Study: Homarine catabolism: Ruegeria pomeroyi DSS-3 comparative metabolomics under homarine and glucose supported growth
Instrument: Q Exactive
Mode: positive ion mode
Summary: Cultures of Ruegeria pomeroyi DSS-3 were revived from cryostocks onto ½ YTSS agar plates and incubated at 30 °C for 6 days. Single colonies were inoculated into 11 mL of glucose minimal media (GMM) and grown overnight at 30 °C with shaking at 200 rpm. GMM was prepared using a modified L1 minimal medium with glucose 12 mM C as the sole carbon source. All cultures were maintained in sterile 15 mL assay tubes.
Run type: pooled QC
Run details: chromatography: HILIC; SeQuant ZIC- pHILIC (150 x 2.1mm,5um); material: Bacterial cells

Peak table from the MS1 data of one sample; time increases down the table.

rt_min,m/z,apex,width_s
20.80,124.0416,2.1e4,10
20.80,224.0998,1.6e4,61
20.88,478.8653,1.7e4,49
20.91,320.9688,1.9e4,13
20.98,116.0022,4.5e4,133
20.99,177.0547,1.2e5,658
20.99,240.1424,1.7e4,53
21.10,60.0673,2.9e4,12
21.12,138.1054,1.6e4,10
21.14,395.9195,1.8e4,92
21.20,399.8909,2.6e4,152
21.25,60.0673,2.7e4,5
21.26,136.9499,3.0e4,70
21.35,183.9393,1.5e4,76
21.38,124.0414,2.2e4,26
21.38,234.1336,1.5e4,61
21.38,185.9406,1.5e4,48
21.41,60.0673,3.4e4,14
21.43,259.9163,1.9e4,43
21.43,199.9495,1.9e4,41
21.45,100.0761,1.1e5,17
21.49,222.9654,2.6e4,58
21.59,60.0673,2.7e4,8
21.71,136.9498,3.5e4,26
21.87,88.0763,1.0e5,31
21.89,60.0582,1.7e5,7
22.05,136.9499,3.8e4,30
22.05,124.0412,2.1e4,23
22.13,60.0673,3.0e4,14
22.16,316.1883,1.5e4,86
22.19,256.1009,3.9e4,37
22.19,256.2271,1.5e4,49
22.24,92.0375,1.4e5,58
22.29,95.0497,9.0e4,156
22.34,60.0673,3.0e4,10
22.36,101.0714,1.3e5,60
22.36,150.0268,3.5e4,267
22.39,178.0580,1.7e4,128
22.40,119.0829,1.5e4,26
22.42,62.9825,1.2e5,77
22.42,60.0673,3.2e4,10
22.50,124.0423,1.9e4,4
22.53,218.9364,2.0e4,72
22.57,124.0412,2.3e4,17
22.60,60.0670,2.5e4,5
22.61,136.9498,4.6e4,12
22.61,125.0963,1.5e4,97
22.63,184.9200,1.6e4,109
22.65,75.0560,1.4e5,123
22.65,101.0714,1.4e5,10
22.66,84.0643,4.6e4,116
22.71,88.0763,1.1e5,49
22.73,149.0822,1.5e4,120
22.74,60.0674,2.8e4,17
22.74,124.0414,2.7e4,15
22.78,98.0718,8.6e4,117
22.78,164.9206,3.8e4,74
22.78,239.9226,1.5e4,36
22.79,240.9566,1.8e4,27
22.81,438.8414,2.0e4,30
22.82,168.9460,3.9e4,125
22.84,61.0485,1.6e5,35
22.86,119.0837,1.7e4,23
22.86,184.0374,1.5e4,56
22.87,74.0608,1.7e5,162
22.94,185.1174,1.6e4,70
22.94,250.0509,1.6e4,144
22.94,151.0974,1.5e4,20
23.02,88.0763,1.1e5,25
23.03,256.9835,3.4e4,82
23.07,418.8932,4.2e4,135
23.08,280.9836,2.5e4,38
23.10,297.9601,5.1e4,82
23.10,343.8954,1.7e4,36
23.11,203.9557,1.4e5,162
23.11,142.9481,6.0e4,114
23.11,166.0646,4.6e4,140
23.11,215.9735,2.1e4,34
23.11,334.0897,1.6e4,35
23.13,212.9861,5.1e4,125
23.13,239.9322,2.8e4,61
23.14,217.9501,5.0e4,89
23.14,60.0674,2.8e4,12
23.14,165.0708,2.1e4,23
23.14,219.9295,1.9e4,54
23.14,186.9120,1.6e4,31
23.16,304.9368,7.9e4,126
23.18,176.1394,5.2e4,401
23.18,125.0381,4.3e4,40
23.18,219.9828,2.9e4,45
23.18,77.0394,1.8e4,26
23.18,300.9655,1.6e4,56
23.18,153.9578,1.5e4,55
23.19,218.9842,4.7e4,75
23.19,335.9070,1.9e4,16
23.21,93.0219,6.3e4,174
23.21,124.0413,3.7e4,50
23.24,263.9105,1.5e4,38
23.26,136.9499,8.0e4,36
23.26,164.9301,4.9e4,56
23.26,160.9014,1.9e4,44
23.26,261.9462,1.6e4,58
23.26,127.0503,1.6e4,22
23.27,139.0502,1.6e4,23
23.29,274.9941,3.6e4,73
23.29,60.0674,3.5e4,28
23.30,120.0238,8.4e4,31
23.30,140.9715,2.1e4,37
23.32,260.9976,1.8e4,22
23.32,255.9417,1.6e4,35
23.35,166.0462,1.9e4,74
23.37,145.9344,1.5e4,48
23.38,113.0713,1.1e5,47
23.38,198.9056,2.1e4,73
23.38,242.9073,1.5e4,47
23.40,392.2873,1.7e4,15
23.40,84.9119,1.5e4,106
23.43,92.0374,4.0e4,23
23.43,165.0676,3.5e4,132
23.43,457.8778,1.5e4,22
23.45,335.9449,1.8e4,75
23.45,203.0068,1.5e4,42
23.47,351.9374,5.7e4,86
23.47,432.8876,1.6e4,21
23.48,116.0022,1.2e5,34
23.48,221.0170,3.9e4,87
23.48,251.9783,2.3e4,85
23.48,277.9575,1.8e4,44
23.48,300.9233,1.5e4,51
23.50,294.9725,2.1e4,32
23.50,336.8593,1.6e4,58
23.51,275.9279,1.9e4,61
23.53,197.0170,8.1e4,135
23.53,375.9375,5.1e4,113
23.53,370.9821,2.7e4,108
23.53,199.1805,1.8e4,16
23.53,127.0749,1.7e4,43
23.53,293.0045,1.6e4,34
23.53,172.0968,1.5e4,43
23.55,136.9498,7.9e4,34
23.55,181.9389,5.0e4,37
23.55,220.9254,3.4e4,74
23.55,154.0863,1.6e4,34
23.55,186.1126,1.5e4,25
23.56,150.0914,1.5e4,18
23.58,182.0236,5.9e4,110
23.58,378.9008,5.2e4,91
23.58,413.8845,1.7e4,58
23.59,176.9616,2.3e4,49
23.59,487.8902,2.3e4,39
23.59,183.9393,1.8e4,14
23.59,185.9406,1.7e4,40
23.61,88.0763,1.7e5,29
23.61,453.9027,4.1e4,59
23.61,199.9495,2.6e4,27
23.61,158.1176,1.8e4,27
23.61,107.0859,1.7e4,56
23.61,61.0511,1.6e4,11
23.61,215.0275,1.6e4,29
23.63,137.0822,5.2e4,14
23.63,373.9454,3.1e4,68
23.64,113.0713,1.7e5,15
23.66,127.0753,1.7e4,17
23.66,412.8883,1.7e4,75
23.67,200.0341,1.6e4,41
23.67,86.0970,1.5e4,27
23.69,144.1020,2.4e4,77
23.69,175.0972,1.9e4,26
23.69,239.0274,1.7e4,73
23.71,140.0213,6.4e4,95
23.71,137.0821,5.3e4,6
23.71,139.0978,3.8e4,16
23.71,137.0710,2.4e4,48
23.71,157.0860,1.6e4,25
23.72,452.8815,4.1e4,93
23.72,257.9677,3.1e4,94
23.74,198.0011,7.4e4,137
23.74,234.1336,2.0e4,41
23.74,393.9478,1.8e4,51
23.74,274.8937,1.8e4,12
23.74,151.1118,1.7e4,67
23.74,203.0068,1.6e4,10
23.75,346.9820,4.5e4,88
23.75,179.0353,4.0e4,29
23.75,311.9449,3.8e4,81
23.75,315.9205,2.3e4,16
23.75,347.9659,1.6e4,17
23.77,124.0871,1.0e5,18
23.77,144.1383,1.9e4,42
23.77,379.9002,1.8e4,54
23.78,128.0820,5.6e4,24
23.78,121.9664,1.8e4,22
23.80,113.0601,1.8e4,38
23.81,273.9601,4.1e4,128
23.81,250.0510,1.9e4,32
23.83,76.0400,1.5e5,17
23.83,128.1184,7.4e4,8
23.84,154.9903,1.1e5,84
23.84,255.9418,1.5e4,16
23.86,113.0792,1.6e4,27
23.88,156.9907,1.5e4,35
23.88,168.1133,1.5e4,10
23.89,181.0478,4.5e4,96
23.89,250.9942,2.4e4,84
23.89,164.0820,1.9e4,52
23.91,211.9521,4.3e4,123
23.91,200.0342,2.3e4,15
23.91,352.9213,2.1e4,61
23.91,146.0925,2.0e4,10
23.91,256.1657,1.5e4,15
23.92,137.0502,8.5e4,58
23.92,60.0674,3.0e4,16
23.92,141.0473,2.0e4,34
23.92,181.0334,1.9e4,29
23.92,183.0877,1.5e4,6
23.94,143.0108,3.8e4,117
23.94,173.0811,1.7e4,13
23.94,126.0551,1.5e4,10
23.94,275.9779,1.5e4,7
23.96,97.0652,1.9e4,52
23.96,97.0081,1.5e4,16
23.97,159.0615,2.4e4,23
23.97,237.9934,2.0e4,28
23.97,134.0449,1.5e4,16
23.99,152.1183,2.0e4,7
23.99,184.0374,2.0e4,13
23.99,256.9760,1.9e4,66
23.99,142.0864,1.8e4,15
23.99,230.0648,1.6e4,12
24.00,99.0921,6.6e4,22
24.00,163.0754,1.9e4,12
24.00,163.0329,1.9e4,63
24.00,125.0905,1.8e4,18
24.00,123.0667,1.7e4,23
24.02,86.0844,1.1e5,16
24.02,135.0667,1.9e4,53
24.02,86.0970,1.6e4,8
24.02,150.0915,1.5e4,24
24.04,188.1281,2.2e4,52
24.04,393.9483,1.9e4,15
24.05,127.0754,2.4e4,11
24.05,240.1425,2.0e4,44
24.05,114.1029,2.0e4,28
24.05,178.1226,1.9e4,8
24.05,144.1383,1.5e4,18
24.07,132.1020,2.2e4,26
24.07,303.9027,2.1e4,39
24.07,109.0652,1.7e4,19
24.07,121.9664,1.5e4,9
24.08,274.8938,2.4e4,15
24.08,111.1172,2.0e4,9
24.10,196.0170,2.8e4,40
24.11,131.9744,1.7e4,16
24.11,95.0401,1.5e4,7
24.13,102.0343,5.6e4,42
24.13,180.1243,2.1e4,9
24.13,87.0640,1.9e4,11
24.14,197.0087,4.1e4,132
24.14,123.1171,2.7e4,60
24.14,113.0792,2.4e4,47
24.14,219.9296,2.0e4,24
24.14,145.9345,1.9e4,20
24.16,97.0653,3.1e4,21
24.16,88.0592,2.5e4,28
24.16,142.0518,2.4e4,35
24.16,107.0859,2.3e4,18
24.16,142.9964,1.9e4,19
24.16,175.0968,1.7e4,19
24.16,120.0447,1.6e4,12
24.17,111.0809,3.0e4,39
24.17,102.0135,2.7e4,62
24.17,232.1136,1.8e4,5
24.17,334.0896,1.5e4,25
24.19,61.0513,2.1e4,33
24.19,276.1959,1.9e4,14
24.19,105.0452,1.5e4,5
24.21,62.9825,1.4e5,135
24.21,125.0381,5.5e4,97
24.21,144.1132,4.5e4,23
24.21,222.1124,2.0e4,7
24.21,151.1118,1.8e4,13
24.21,213.0774,1.7e4,13
24.21,111.0444,1.7e4,8
24.21,164.0931,1.5e4,9
24.22,141.0509,1.6e5,116
24.22,226.8316,2.5e4,26
24.22,125.0963,2.4e4,38
24.22,127.0752,2.3e4,16
24.22,392.2876,2.2e4,13
24.24,130.0500,1.0e5,31
24.24,124.0414,4.1e4,34
24.24,239.0276,1.9e4,11
24.25,169.1224,2.9e4,33
24.25,98.9952,2.8e4,54
24.25,89.0603,2.0e4,15
24.25,252.1444,1.8e4,14
24.25,99.0670,1.7e4,21
24.27,77.0394,3.9e4,19
24.27,256.1657,2.6e4,36
24.27,193.1335,2.2e4,9
24.27,153.0659,2.2e4,32
24.27,154.0863,1.8e4,9
24.27,161.0821,1.8e4,7
24.29,159.0615,3.7e4,47
24.29,113.0601,2.1e4,24
24.29,182.0925,2.0e4,39
24.29,189.9698,1.7e4,8
24.30,123.0748,2.2e4,22
24.30,183.0876,1.8e4,4
24.30,96.0241,1.8e4,14
24.30,335.9072,1.5e4,10
24.32,126.0550,2.3e4,25
24.32,112.9316,2.0e4,115
24.33,234.9177,3.1e4,52
24.33,151.0353,2.9e4,74
24.33,220.9196,2.9e4,59
24.33,157.1224,2.1e4,22
24.35,233.9677,5.9e4,104
24.35,198.1488,2.0e4,8
24.35,132.1020,1.8e4,9
24.35,92.0712,1.7e4,26
24.35,117.0855,1.5e4,15
24.36,77.0394,3.5e4,9
24.36,462.1465,2.3e4,61
24.36,71.0499,2.0e4,12
24.36,131.9744,1.5e4,4
24.36,176.9616,1.5e4,9
24.36,194.1035,1.5e4,8
24.38,134.0714,2.0e4,21
24.38,200.0341,1.8e4,8
24.38,173.0009,1.8e4,47
24.39,219.9294,2.1e4,16
24.41,179.0104,5.3e4,77
24.41,61.0512,3.3e4,10
24.41,111.0444,2.3e4,8
24.41,150.0663,2.0e4,13
24.41,184.0376,1.9e4,6
24.42,138.1026,6.1e4,14
24.42,88.0399,2.8e4,16
24.42,97.0514,2.6e4,31
24.42,146.0812,2.5e4,32
24.42,155.0564,2.3e4,27
24.42,164.0820,2.2e4,22
24.42,222.1126,2.1e4,13
24.42,255.9416,2.0e4,12
24.42,135.0666,1.9e4,23
24.42,108.0579,1.9e4,19
24.42,230.0648,1.6e4,9
24.42,117.0298,1.6e4,25
24.44,198.0551,9.5e4,77
24.44,179.0606,8.2e4,68
24.44,182.0776,7.4e4,62
24.44,167.0129,6.5e4,122
24.44,159.0078,2.9e4,40
24.44,104.9082,2.3e4,79
24.44,344.9553,2.3e4,85
24.44,150.0914,1.9e4,9
24.44,116.0167,1.6e4,8
24.46,122.0065,5.4e4,129
24.46,185.0234,3.8e4,31
24.46,114.1029,2.8e4,9
24.46,340.9151,2.5e4,45
24.46,115.0698,1.7e4,6
24.46,303.9290,1.7e4,5
24.47,119.0398,1.6e5,128
24.47,131.0816,1.4e5,24
24.47,112.0397,2.5e4,24
24.47,123.0668,2.1e4,15
24.47,230.0848,1.9e4,9
24.47,74.0374,1.5e4,7
24.49,236.8972,7.8e4,79
24.49,252.0455,4.7e4,77
24.49,277.0982,3.0e4,8
24.49,143.0485,2.9e4,58
24.49,277.9239,2.9e4,13
24.49,169.0720,2.1e4,12
24.49,112.1125,2.0e4,7
24.49,392.2872,1.9e4,12
24.50,136.9499,9.3e4,57
24.50,274.9440,3.8e4,34
24.50,120.0559,2.9e4,35
24.50,252.8705,2.4e4,8
24.50,123.0919,2.3e4,40
24.50,96.0813,2.1e4,30
24.50,143.0704,1.9e4,8
24.50,163.0294,1.5e4,9
24.52,170.9254,5.6e4,68
24.52,215.9736,2.4e4,25
24.52,171.1381,2.0e4,26
24.52,186.1490,1.8e4,8
24.54,419.9151,2.7e4,62
24.54,251.9784,2.7e4,23
24.54,97.0652,2.3e4,12
24.54,225.2075,2.1e4,45
24.54,171.0764,2.1e4,24
24.54,198.9055,1.5e4,9
24.55,86.0844,1.7e5,27
24.55,259.1475,3.3e4,20
24.55,155.9819,3.3e4,57
24.55,393.9480,2.9e4,17
